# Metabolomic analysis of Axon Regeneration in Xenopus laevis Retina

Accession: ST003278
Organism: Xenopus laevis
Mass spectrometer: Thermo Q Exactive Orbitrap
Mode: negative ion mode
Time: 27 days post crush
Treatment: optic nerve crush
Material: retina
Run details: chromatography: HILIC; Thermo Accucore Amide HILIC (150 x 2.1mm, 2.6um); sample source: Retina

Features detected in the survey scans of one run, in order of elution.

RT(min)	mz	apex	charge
4.50	117.0182	1.6e5	-
4.50	126.9348	1.2e5	-
4.50	208.9342	7.3e4	-
4.51	158.9902	2.3e5	-
4.51	161.0712	7.6e4	-
4.53	91.9976	1.8e5	-
4.53	128.9319	8.1e4	-
4.55	162.8415	1.1e5	-
4.55	173.8283	8.6e4	-
4.55	117.0546	7.6e4	-
4.55	68.9944	7.0e4	-
4.56	145.0497	2.5e5	-
4.56	137.0905	5.5e4	-
4.58	145.9226	2.2e5	-
4.58	181.8887	1.7e5	-
4.58	132.9224	1.5e5	-
4.58	87.7125	1.3e5	-
4.58	256.8220	1.1e5	-
4.58	116.0342	1.0e5	-
4.58	244.0956	8.3e4	-
4.58	87.7094	8.1e4	-
4.60	189.9205	2.5e5	-
4.60	135.8938	2.0e5	-
4.60	164.1016	1.3e5	-
4.60	164.9265	1.0e5	-
4.60	131.0339	9.7e4	-
4.60	115.0390	9.6e4	-
4.60	789.3735	7.5e4	-
4.60	138.9793	7.2e4	-
4.62	236.0958	9.0e4	-
4.62	87.7059	7.7e4	-
4.62	789.3867	6.4e4	-
4.63	443.6785	2.2e5	-
4.63	135.0289	1.2e5	-
4.63	467.7157	1.1e5	-
4.63	98.0235	9.9e4	-
4.63	192.0508	9.2e4	-
4.63	789.3588	7.1e4	-
4.63	196.8422	6.6e4	-
4.63	182.9880	6.0e4	-
4.65	203.7986	2.3e5	-
4.65	90.9785	1.8e5	-
4.65	211.0647	1.3e5	-
4.65	135.9700	1.3e5	-
4.65	91.0950	1.3e5	-
4.65	142.8957	1.2e5	-
4.65	215.1380	1.2e5	-
4.65	413.6503	1.1e5	-
4.65	87.7077	1.0e5	-
4.65	157.8702	8.9e4	-
4.67	203.9467	2.5e5	-
4.67	182.8960	2.4e5	-
4.67	130.0135	2.3e5	-
4.67	161.8490	2.2e5	-
4.67	156.0558	2.1e5	-
4.67	197.8020	2.1e5	-
4.67	265.8511	1.9e5	-
4.67	179.9021	1.9e5	-
4.67	191.9284	1.8e5	-
4.67	163.8461	1.8e5	-
4.67	159.8592	1.8e5	-
4.67	187.1064	1.5e5	-
4.67	87.7108	1.3e5	-
4.67	160.8379	1.2e5	-
4.67	144.9423	1.2e5	-
4.67	212.9788	1.2e5	-
4.67	257.0529	1.2e5	-
4.67	231.9315	1.2e5	-
4.67	206.9441	9.9e4	-
4.67	250.1117	9.0e4	-
4.67	90.5183	7.7e4	-
4.67	299.8662	6.5e4	-
4.67	146.0450	6.1e4	-
4.67	176.8363	6.0e4	-
4.69	203.8439	1.9e5	-
4.69	194.9238	1.8e5	-
4.69	160.9534	1.0e5	-
4.69	87.7116	9.4e4	-
4.69	181.0806	5.8e4	-
4.70	121.0131	1.7e5	-
4.70	267.8482	9.1e4	-
4.72	119.0339	1.1e5	-
4.72	73.9693	5.0e4	-
4.74	223.8492	2.1e5	-
4.74	260.1406	1.7e5	-
4.74	127.8963	1.7e5	-
4.74	126.8799	1.4e5	-
4.74	162.8347	1.2e5	-
4.74	191.8546	1.0e5	-
4.74	244.9854	7.8e4	-
4.74	185.8651	7.1e4	-
4.74	287.0845	6.4e4	-
4.74	169.8732	6.2e4	-
4.74	181.8992	4.1e4	-
4.76	246.1248	2.0e5	-
4.76	179.8411	1.6e5	-
4.76	305.9633	1.6e5	-
4.76	157.8716	1.5e5	-
4.76	177.8441	1.5e5	-
4.76	307.9610	1.3e5	-
4.76	148.0064	1.2e5	-
4.76	211.8305	1.1e5	-
4.76	162.9816	1.0e5	-
4.76	222.0801	1.0e5	-
4.76	228.9939	9.4e4	-
4.76	159.8685	8.2e4	-
4.76	177.8649	8.1e4	-
4.76	171.8703	5.3e4	-
4.77	174.0878	3.2e4	-
4.81	467.7157	1.0e5	-
4.81	179.8410	8.8e4	-
4.86	138.8593	2.5e5	-
4.86	437.6879	2.0e5	-
4.86	469.7132	1.3e5	-
4.86	445.6758	7.6e4	-
4.86	133.0398	3.1e4	-
4.91	90.9795	1.5e5	-
4.91	195.8046	7.8e4	-
4.93	189.9204	1.3e5	-
4.95	138.0115	3.1e4	-
4.97	169.8328	2.2e5	-
4.97	84.0079	2.1e5	-
4.97	159.8444	2.0e5	-
4.97	197.8027	2.0e5	-
4.97	135.8938	1.8e5	-
4.97	253.8269	1.4e5	-
4.97	258.8192	1.3e5	-
4.97	256.8221	1.3e5	-
4.97	244.0957	1.1e5	-
4.97	177.8442	1.1e5	-
4.97	174.8389	9.6e4	-
4.97	156.0560	9.1e4	-
4.97	91.9976	9.0e4	-
4.97	172.8419	8.6e4	-
4.97	246.1249	7.4e4	-
4.97	415.6475	7.2e4	-
4.97	131.9146	7.0e4	-
4.97	94.9239	6.1e4	-
4.97	258.0467	6.1e4	-
4.97	160.9176	5.0e4	-
4.97	163.8966	4.8e4	-
4.97	92.9736	3.8e4	-
4.97	164.9266	3.6e4	-
4.97	142.9809	3.5e4	-
4.97	114.9888	2.6e4	-
4.97	107.0224	2.0e4	-
4.98	131.0704	1.7e4	-
5.05	160.8415	2.0e5	-
5.05	115.0390	2.9e4	-
5.07	135.0748	2.4e5	-
5.07	131.9146	9.3e4	-
5.07	171.8311	6.3e4	-
5.07	173.9255	5.5e4	-
5.07	789.3918	5.0e4	-
5.07	87.7086	4.4e4	-
5.07	163.8964	3.9e4	-
5.11	90.9801	7.7e4	-
5.12	80.9731	1.3e5	-
5.12	87.7120	2.3e4	-
5.12	70.6180	1.3e4	-
5.14	156.0554	5.0e4	-
5.14	81.9769	4.4e4	-
5.14	160.8382	2.7e4	-
5.16	129.0183	1.8e4	-
5.18	90.9955	1.5e5	-
5.18	91.0088	1.5e5	-
5.18	90.9964	1.3e5	-
5.18	90.9779	1.1e5	-
5.18	90.9898	8.3e4	-
5.18	90.9098	6.0e4	-
5.18	91.0198	5.4e4	-
5.18	107.0224	3.9e4	-
5.19	90.9786	1.6e5	-
5.19	91.0151	9.2e4	-
5.19	181.0807	3.3e4	-
5.21	156.8649	9.0e4	-
5.21	258.8189	8.1e4	-
5.21	164.8384	6.3e4	-
5.21	87.7075	5.2e4	-
5.21	98.0235	5.1e4	-
5.21	91.4905	4.8e4	-
5.21	87.7102	4.1e4	-
5.21	90.5181	3.9e4	-
5.21	152.8828	3.6e4	-
5.23	116.9198	2.6e5	-
5.23	173.0844	2.6e5	-
5.23	84.0078	2.5e5	-
5.23	169.8328	2.5e5	-
5.23	99.9246	2.5e5	-
5.23	219.8551	2.4e5	-
5.23	135.0748	2.4e5	-
5.23	75.0075	2.2e5	-
5.23	154.8679	2.2e5	-
5.23	117.9276	2.0e5	-
5.23	102.9556	1.9e5	-
5.23	157.8619	1.9e5	-
5.23	82.9529	1.8e5	-
5.23	174.9554	1.8e5	-
5.23	172.8419	1.7e5	-
5.23	164.8358	1.7e5	-
